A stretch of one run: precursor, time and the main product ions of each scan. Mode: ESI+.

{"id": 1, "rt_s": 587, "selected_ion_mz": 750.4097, "mz_array": [317.0334, 331.1493, 335.0655, 362.9255, 387.2054, 447.9014, 648.1075, 693.3472, 695.3508, 709.3831, 710.3849, 711.3815, 712.3881, 747.4824], "intensity_array": [0.078, 0.072, 0.077, 0.073, 0.084, 0.066, 0.078, 0.147, 0.111, 1.000, 0.541, 0.523, 0.195, 0.141]}

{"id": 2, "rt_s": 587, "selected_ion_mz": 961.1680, "mz_array": [563.3731, 621.4245, 679.4587, 853.5812, 957.1634, 957.6639, 958.1905, 958.6899, 959.1932, 959.6501, 961.1699], "intensity_array": [0.005, 0.007, 0.006, 0.005, 0.006, 0.006, 0.029, 0.031, 0.019, 0.068, 1.000]}

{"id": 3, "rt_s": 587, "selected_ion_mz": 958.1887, "mz_array": [389.2489, 447.3008, 505.3336, 563.3728, 621.4165, 679.4620, 737.5052, 795.5527, 853.5894, 854.5938, 911.6296, 936.6380, 937.1459, 958.1871], "intensity_array": [0.160, 0.177, 0.238, 0.274, 0.187, 0.294, 0.249, 0.296, 0.177, 0.163, 0.157, 0.157, 0.204, 1.000]}

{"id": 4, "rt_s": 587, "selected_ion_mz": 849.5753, "mz_array": [137.0665, 158.9653, 203.1291, 226.9549, 648.4435, 815.5388, 826.5682, 827.0740, 845.5765, 847.0976, 847.5574, 847.6084, 847.6447, 849.5780], "intensity_array": [0.047, 0.057, 0.053, 0.122, 0.063, 0.048, 0.074, 0.073, 0.076, 0.049, 0.046, 0.068, 0.084, 1.000]}

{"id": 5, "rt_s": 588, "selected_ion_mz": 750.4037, "mz_array": [226.9503, 419.2509, 437.2032, 693.3476, 694.3440, 709.3787, 710.3831, 711.3140, 711.3797, 712.3911, 746.5190, 747.4927, 747.5742, 748.4889], "intensity_array": [0.155, 0.061, 0.065, 0.125, 0.093, 1.000, 0.398, 0.072, 0.372, 0.221, 0.061, 0.132, 0.080, 0.146]}

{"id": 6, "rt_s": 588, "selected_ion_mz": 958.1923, "mz_array": [226.9480, 389.2503, 447.2982, 505.3333, 563.3757, 621.4205, 679.4628, 737.5034, 795.5436, 911.6292, 936.6364, 937.1422, 937.6479, 958.1855], "intensity_array": [0.223, 0.248, 0.252, 0.320, 0.202, 0.413, 0.381, 0.470, 0.335, 0.214, 0.355, 0.564, 0.295, 1.000]}

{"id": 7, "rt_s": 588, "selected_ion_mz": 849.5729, "mz_array": [216.9169, 226.9500, 337.1096, 648.1194, 779.5786, 801.3876, 805.5307, 826.6130, 827.0676, 827.5861, 845.5767, 847.1105, 847.5912, 849.5784], "intensity_array": [0.075, 0.117, 0.059, 0.051, 0.075, 0.055, 0.106, 0.066, 0.076, 0.058, 0.053, 0.060, 0.102, 1.000]}

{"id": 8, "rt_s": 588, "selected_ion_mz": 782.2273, "mz_array": [101.0707, 117.0912, 371.2435, 438.7885, 447.2904, 497.3260, 563.3773, 612.4227, 679.4673, 737.4935, 738.5200, 779.4919, 780.5032, 782.2240], "intensity_array": [0.478, 0.422, 0.805, 0.598, 0.780, 0.491, 0.591, 0.541, 0.491, 0.868, 0.585, 0.548, 0.591, 1.000]}

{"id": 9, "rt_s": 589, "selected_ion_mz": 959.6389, "mz_array": [87.0452, 447.2907, 505.3305, 563.3733, 679.4554, 737.5013, 795.5353, 796.5435, 936.6382, 937.1458, 937.6359, 957.1702, 957.6569, 959.6423], "intensity_array": [0.033, 0.037, 0.038, 0.052, 0.055, 0.053, 0.051, 0.038, 0.077, 0.084, 0.041, 0.050, 0.058, 1.000]}

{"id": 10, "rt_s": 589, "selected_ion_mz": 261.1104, "mz_array": [90.9773, 174.0670, 179.0912, 201.1482, 245.1612, 259.0686, 261.1089], "intensity_array": [0.026, 0.018, 0.038, 0.033, 0.019, 0.034, 1.000]}

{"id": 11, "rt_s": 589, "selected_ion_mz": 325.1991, "mz_array": [90.9760, 158.9630, 190.9037, 190.9633, 208.9097, 228.9885, 240.0689, 265.1574, 279.8692, 307.1952, 321.9828, 323.0933, 323.2203, 325.1996], "intensity_array": [0.207, 0.129, 0.025, 0.017, 0.014, 0.014, 0.016, 0.021, 0.018, 0.018, 0.014, 0.013, 0.024, 1.000]}

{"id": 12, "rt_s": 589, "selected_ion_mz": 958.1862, "mz_array": [87.0439, 447.2895, 505.3294, 563.3787, 621.4202, 679.4619, 737.5037, 795.5407, 911.6226, 936.6367, 937.1406, 937.6365, 938.1533, 958.1853], "intensity_array": [0.238, 0.240, 0.223, 0.296, 0.355, 0.255, 0.319, 0.418, 0.225, 0.533, 0.593, 0.278, 0.210, 1.000]}

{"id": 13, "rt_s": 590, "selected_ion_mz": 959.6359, "mz_array": [313.2030, 563.3743, 679.4657, 737.5090, 795.5382, 796.5358, 853.5856, 936.6453, 937.1364, 937.6423, 938.1330, 957.1621, 957.6621, 959.6412], "intensity_array": [0.028, 0.040, 0.044, 0.060, 0.028, 0.030, 0.029, 0.043, 0.072, 0.041, 0.030, 0.062, 0.074, 1.000]}

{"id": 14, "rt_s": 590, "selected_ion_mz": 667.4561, "mz_array": [158.9642, 226.9521, 362.9279, 366.1403, 438.7885, 648.1055, 648.4431, 648.7850, 649.1074, 649.4426, 663.1553, 664.4589, 665.5343, 667.4539], "intensity_array": [0.177, 0.457, 0.137, 0.079, 0.080, 0.839, 0.559, 0.444, 0.193, 0.123, 0.104, 0.082, 0.092, 1.000]}

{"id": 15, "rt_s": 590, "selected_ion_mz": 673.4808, "mz_array": [226.9531, 417.2487, 606.5150, 647.7407, 648.1065, 648.2562, 648.3787, 648.4427, 648.7793, 649.1032, 669.9480, 670.4457, 671.4993, 673.4788], "intensity_array": [0.121, 0.105, 0.105, 0.086, 0.818, 0.102, 0.105, 1.000, 0.708, 0.281, 0.090, 0.136, 0.127, 0.983]}

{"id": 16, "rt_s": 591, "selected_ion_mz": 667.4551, "mz_array": [226.9518, 247.8303, 362.9298, 365.1371, 430.9163, 498.8929, 648.1129, 648.4445, 648.7312, 648.7798, 649.1111, 665.4514, 665.5317, 667.4532], "intensity_array": [0.165, 0.035, 0.063, 0.085, 0.039, 0.035, 0.356, 0.303, 0.034, 0.195, 0.076, 0.058, 0.037, 1.000]}

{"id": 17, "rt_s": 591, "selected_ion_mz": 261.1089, "mz_array": [90.9770, 152.0678, 165.0883, 203.1058, 205.1244], "intensity_array": [0.782, 1.000, 0.657, 0.782, 0.500]}

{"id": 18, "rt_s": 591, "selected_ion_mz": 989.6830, "mz_array": [101.9418, 365.1451, 959.6439, 959.7075, 960.1347, 960.6697, 961.0995, 961.1656, 961.6682, 962.1677, 986.1853, 987.1882, 987.7076, 989.6851], "intensity_array": [0.030, 0.035, 0.063, 0.043, 0.044, 0.355, 0.034, 0.259, 0.142, 0.071, 0.041, 0.052, 0.051, 1.000]}

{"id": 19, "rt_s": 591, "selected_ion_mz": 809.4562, "mz_array": [150.1289, 417.2412, 673.4821, 674.4807, 699.4956, 767.4915, 783.5298, 783.8770, 784.2036, 784.5417, 805.5202, 805.5844, 806.5340, 809.4618], "intensity_array": [0.240, 0.222, 0.892, 0.635, 0.324, 0.181, 0.382, 1.000, 0.510, 0.415, 0.134, 0.177, 0.147, 0.320]}

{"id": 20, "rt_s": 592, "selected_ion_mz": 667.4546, "mz_array": [90.9771, 158.9616, 175.1338, 226.9531, 365.1300, 430.9116, 648.1113, 648.4427, 648.7783, 661.9435, 664.1124, 664.4674, 665.9487, 667.4578], "intensity_array": [0.026, 0.029, 0.027, 0.091, 0.026, 0.072, 0.241, 0.258, 0.123, 0.034, 0.028, 0.038, 0.046, 1.000]}

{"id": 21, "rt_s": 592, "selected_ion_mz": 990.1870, "mz_array": [226.9533, 673.4809, 937.6547, 959.6551, 960.1385, 960.6647, 961.1617, 961.6627, 962.1746, 986.7029, 987.2102, 988.2067, 988.6790, 990.1901], "intensity_array": [0.054, 0.030, 0.023, 0.070, 0.066, 0.263, 0.179, 0.135, 0.040, 0.026, 0.046, 0.044, 0.421, 1.000]}

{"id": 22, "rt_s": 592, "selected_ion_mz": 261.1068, "mz_array": [97.0851, 115.0545, 161.0892, 163.0717, 199.1520, 204.1069, 220.1237], "intensity_array": [0.486, 0.629, 1.000, 0.743, 0.571, 0.686, 0.571]}

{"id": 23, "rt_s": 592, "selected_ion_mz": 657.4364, "mz_array": [99.0810, 117.0901, 184.8976, 216.9195, 226.9510, 227.8128, 247.8321, 352.8944, 371.2374, 530.7626, 553.8605, 654.9086, 655.4838, 657.4443], "intensity_array": [0.126, 0.165, 0.107, 0.152, 0.209, 0.111, 0.174, 0.096, 0.104, 0.122, 0.135, 0.120, 0.226, 1.000]}

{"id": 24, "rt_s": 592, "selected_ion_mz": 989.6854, "mz_array": [226.9481, 362.9265, 784.1990, 795.5406, 959.6428, 960.1378, 960.6654, 961.1635, 961.6704, 986.1407, 986.6535, 987.2037, 987.6783, 989.6823], "intensity_array": [0.037, 0.029, 0.028, 0.019, 0.056, 0.058, 0.164, 0.151, 0.058, 0.018, 0.021, 0.036, 0.065, 1.000]}

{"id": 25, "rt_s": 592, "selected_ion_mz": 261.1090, "mz_array": [84.0815, 90.9747, 97.0884, 133.0632, 147.0648, 155.9592, 179.1160, 189.0876, 202.1228, 220.1354, 233.0466, 245.1520, 259.3031, 261.1089], "intensity_array": [0.027, 0.023, 0.016, 0.020, 0.018, 0.015, 0.025, 0.015, 0.018, 0.026, 0.024, 0.022, 0.029, 1.000]}

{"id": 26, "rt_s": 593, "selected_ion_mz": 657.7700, "mz_array": [117.0934, 158.9614, 186.1252, 216.9244, 226.9462, 266.8396, 267.1697, 329.1969, 445.2712, 525.3648, 654.4218, 655.4200, 655.4816, 657.7711], "intensity_array": [0.078, 0.051, 0.116, 0.140, 0.132, 0.051, 0.122, 0.056, 0.068, 0.055, 0.061, 0.096, 0.127, 1.000]}

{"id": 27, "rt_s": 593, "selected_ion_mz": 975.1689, "mz_array": [87.0454, 226.9467, 362.9225, 430.9104, 634.8846, 838.5834, 838.6312, 839.6374, 840.6417, 952.1681, 971.6688, 972.1779, 973.6514, 975.1656], "intensity_array": [0.068, 0.228, 0.120, 0.155, 0.076, 0.054, 0.128, 0.060, 0.057, 0.104, 0.052, 0.054, 0.125, 1.000]}

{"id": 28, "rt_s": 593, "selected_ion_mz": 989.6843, "mz_array": [184.8893, 226.9483, 337.1035, 677.4318, 959.6411, 960.1263, 960.6630, 961.1590, 961.6764, 962.1932, 986.6900, 987.2051, 987.7093, 989.6833], "intensity_array": [0.013, 0.023, 0.017, 0.016, 0.048, 0.035, 0.088, 0.089, 0.024, 0.019, 0.014, 0.026, 0.025, 1.000]}

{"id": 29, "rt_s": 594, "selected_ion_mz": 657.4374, "mz_array": [81.0305, 117.0898, 157.1033, 157.1247, 175.1358, 215.1514, 226.9519, 247.1581, 273.1880, 285.8529, 409.2685, 447.2899, 496.3317, 657.4417], "intensity_array": [0.061, 0.066, 0.064, 0.057, 0.053, 0.051, 0.064, 0.053, 0.079, 0.055, 0.070, 0.060, 0.058, 1.000]}

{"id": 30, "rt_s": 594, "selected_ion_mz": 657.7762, "mz_array": [90.9767, 117.0872, 157.1007, 226.9522, 233.1791, 244.1634, 247.8315, 273.1858, 409.2632, 438.2941, 496.3340, 642.4417, 655.4854, 657.7725], "intensity_array": [0.047, 0.045, 0.044, 0.059, 0.082, 0.057, 0.077, 0.053, 0.077, 0.073, 0.048, 0.058, 0.048, 1.000]}

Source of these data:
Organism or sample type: Homo sapiens
Acquired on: maXis
Preparation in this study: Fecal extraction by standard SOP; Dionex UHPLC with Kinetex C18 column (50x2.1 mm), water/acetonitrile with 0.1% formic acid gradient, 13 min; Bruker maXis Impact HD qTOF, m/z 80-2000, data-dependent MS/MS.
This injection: material: feces
Dataset: Danone fermentation study
Keywords: fecal, fermentation, fermented foods
